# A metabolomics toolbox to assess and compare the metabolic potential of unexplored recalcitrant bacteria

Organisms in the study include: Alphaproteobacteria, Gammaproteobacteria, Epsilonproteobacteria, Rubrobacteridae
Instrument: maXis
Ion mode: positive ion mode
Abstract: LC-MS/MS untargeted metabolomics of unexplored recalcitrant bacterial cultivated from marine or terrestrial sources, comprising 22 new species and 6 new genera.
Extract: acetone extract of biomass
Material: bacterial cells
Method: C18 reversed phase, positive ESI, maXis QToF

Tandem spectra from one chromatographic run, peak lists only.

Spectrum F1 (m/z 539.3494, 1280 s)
90.977  2%; 129.988  2%; 226.953  2%; 265.964  4%; 311.296  2%; 537.327  2%; 539.349  100%

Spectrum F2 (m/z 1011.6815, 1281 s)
90.977  5%; 226.952  3%; 727.408  3%; 1009.673  4%; 1011.681  100%

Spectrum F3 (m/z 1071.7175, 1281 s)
1071.719  100%

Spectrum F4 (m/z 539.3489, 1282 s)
90.978  1%; 129.988  1%; 200.954  1%; 226.952  2%; 265.963  3%; 311.296  1%; 539.349  100%

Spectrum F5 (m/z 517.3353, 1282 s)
311.295  1%; 515.349  1%; 517.336  100%

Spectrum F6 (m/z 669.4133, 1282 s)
226.952  5%; 309.281  4%; 667.397  6%; 669.412  100%

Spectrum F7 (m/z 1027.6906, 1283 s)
90.977  5%; 1027.691  100%

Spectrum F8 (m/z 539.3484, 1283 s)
90.977  1%; 200.953  1%; 226.952  1%; 265.964  2%; 311.296  2%; 312.299  1%; 539.349  100%

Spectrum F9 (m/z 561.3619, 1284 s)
311.295  3%; 559.384  2%; 561.361  100%

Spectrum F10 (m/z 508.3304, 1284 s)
507.331  10%; 508.330  100%

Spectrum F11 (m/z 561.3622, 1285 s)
311.296  2%; 530.345  1%; 559.381  1%; 561.362  100%

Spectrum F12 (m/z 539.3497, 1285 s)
90.976  2%; 226.953  1%; 265.964  2%; 311.296  2%; 539.349  100%

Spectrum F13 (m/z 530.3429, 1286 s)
530.343  100%

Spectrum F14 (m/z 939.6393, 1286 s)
939.640  100%

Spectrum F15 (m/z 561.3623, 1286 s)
311.296  3%; 530.345  1%; 561.362  100%

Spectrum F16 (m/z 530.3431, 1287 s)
530.344  100%

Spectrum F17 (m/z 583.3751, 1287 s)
311.295  2%; 552.354  3%; 583.375  100%

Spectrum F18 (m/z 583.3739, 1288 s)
93.070  2%; 105.070  2%; 119.086  2%; 145.101  1%; 167.107  2%; 201.165  1%; 226.951  1%; 242.925  2%; 311.294  2%; 552.354  2%; 583.374  100%

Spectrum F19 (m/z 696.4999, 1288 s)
694.444  4%; 694.950  4%; 696.501  100%

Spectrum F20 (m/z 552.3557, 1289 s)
551.355  12%; 552.356  100%

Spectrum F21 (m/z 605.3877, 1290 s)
604.380  3%; 605.387  100%

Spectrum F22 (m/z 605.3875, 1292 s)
265.962  3%; 574.370  3%; 605.389  100%

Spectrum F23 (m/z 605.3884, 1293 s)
226.952  4%; 265.963  8%; 605.388  100%

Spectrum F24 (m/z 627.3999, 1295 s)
596.384  6%; 627.401  100%

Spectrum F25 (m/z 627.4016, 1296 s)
626.400  5%; 627.402  100%; 627.459  9%

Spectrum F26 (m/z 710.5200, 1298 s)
226.952  4%; 452.298  4%; 707.959  5%; 707.998  4%; 708.466  7%; 708.970  7%; 710.520  100%

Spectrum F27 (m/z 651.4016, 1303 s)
227.201  2%; 649.413  8%; 649.458  4%; 651.403  100%

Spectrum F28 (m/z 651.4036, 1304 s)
649.416  8%; 649.457  6%; 651.404  100%

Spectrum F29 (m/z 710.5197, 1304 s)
226.070  2%; 452.300  5%; 707.966  5%; 708.441  3%; 708.472  5%; 708.971  4%; 710.519  100%

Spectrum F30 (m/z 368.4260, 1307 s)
368.426  100%

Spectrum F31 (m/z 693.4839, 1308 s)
226.952  4%; 693.484  100%

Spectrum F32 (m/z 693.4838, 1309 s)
692.437  9%; 692.943  7%; 693.442  18%; 693.483  100%; 693.945  11%

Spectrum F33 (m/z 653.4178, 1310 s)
651.401  47%; 653.416  100%

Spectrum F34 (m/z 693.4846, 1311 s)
692.439  10%; 692.945  7%; 693.444  14%; 693.484  100%; 693.947  8%

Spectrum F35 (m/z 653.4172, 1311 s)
650.932  4%; 651.402  31%; 653.418  100%

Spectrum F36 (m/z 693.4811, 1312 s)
692.438  7%; 692.940  8%; 693.447  9%; 693.484  100%

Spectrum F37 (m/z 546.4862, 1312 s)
95.086  6%; 528.478  5%; 546.488  100%

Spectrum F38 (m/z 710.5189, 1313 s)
224.083  3%; 226.068  3%; 226.951  2%; 239.107  3%; 452.298  7%; 707.964  4%; 707.999  3%; 708.470  4%; 708.971  5%; 710.518  100%

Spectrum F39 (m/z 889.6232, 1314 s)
889.623  100%

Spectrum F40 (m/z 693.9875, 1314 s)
692.440  4%; 693.985  100%

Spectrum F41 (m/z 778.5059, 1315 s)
169.077  12%; 303.191  4%; 330.240  7%; 452.299  3%; 710.518  100%; 711.522  40%; 712.525  8%; 719.631  5%

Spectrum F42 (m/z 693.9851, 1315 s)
692.439  3%; 693.985  100%

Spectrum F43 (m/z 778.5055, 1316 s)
169.077  8%; 303.192  6%; 330.238  6%; 372.248  3%; 710.517  100%; 711.521  41%; 712.524  11%; 719.630  4%

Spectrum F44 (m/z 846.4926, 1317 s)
440.236  4%; 452.300  4%; 710.518  100%; 711.522  37%; 712.523  12%

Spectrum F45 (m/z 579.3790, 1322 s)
578.439  17%; 579.379  100%; 579.441  7%

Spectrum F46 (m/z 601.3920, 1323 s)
120.003  4%; 177.164  4%; 236.201  3%; 601.393  100%

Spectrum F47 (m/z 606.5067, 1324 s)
129.987  4%; 226.952  8%; 265.963  14%; 606.506  100%

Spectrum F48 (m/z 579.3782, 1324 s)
578.437  8%; 579.379  100%; 579.441  4%

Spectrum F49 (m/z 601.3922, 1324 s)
600.420  3%; 601.392  100%; 601.464  4%

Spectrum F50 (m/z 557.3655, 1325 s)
557.366  100%

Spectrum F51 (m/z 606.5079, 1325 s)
90.976  3%; 129.989  5%; 226.952  9%; 265.963  17%; 606.507  100%

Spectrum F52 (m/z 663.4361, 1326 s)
662.429  72%; 662.930  49%; 663.435  100%

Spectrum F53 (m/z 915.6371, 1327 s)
90.977  3%; 226.950  3%; 915.638  100%

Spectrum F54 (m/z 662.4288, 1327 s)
659.937  3%; 660.437  3%; 662.429  100%

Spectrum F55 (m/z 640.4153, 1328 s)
637.923  5%; 638.425  9%; 640.416  100%

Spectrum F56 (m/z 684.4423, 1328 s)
619.409  3%; 684.442  100%

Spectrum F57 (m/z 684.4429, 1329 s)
681.950  3%; 684.442  100%

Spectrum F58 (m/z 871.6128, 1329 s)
226.952  4%; 869.079  7%; 869.585  5%; 871.612  100%

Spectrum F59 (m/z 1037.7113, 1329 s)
226.952  4%; 1037.711  100%

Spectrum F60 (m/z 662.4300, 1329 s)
661.476  4%; 662.428  100%; 662.930  76%

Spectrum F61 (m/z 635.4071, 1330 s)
90.977  18%; 158.965  10%; 226.952  77%; 362.927  8%; 633.392  5%; 635.407  100%

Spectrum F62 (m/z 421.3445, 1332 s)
419.277  11%; 421.344  100%

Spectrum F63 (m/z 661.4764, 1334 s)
661.476  100%
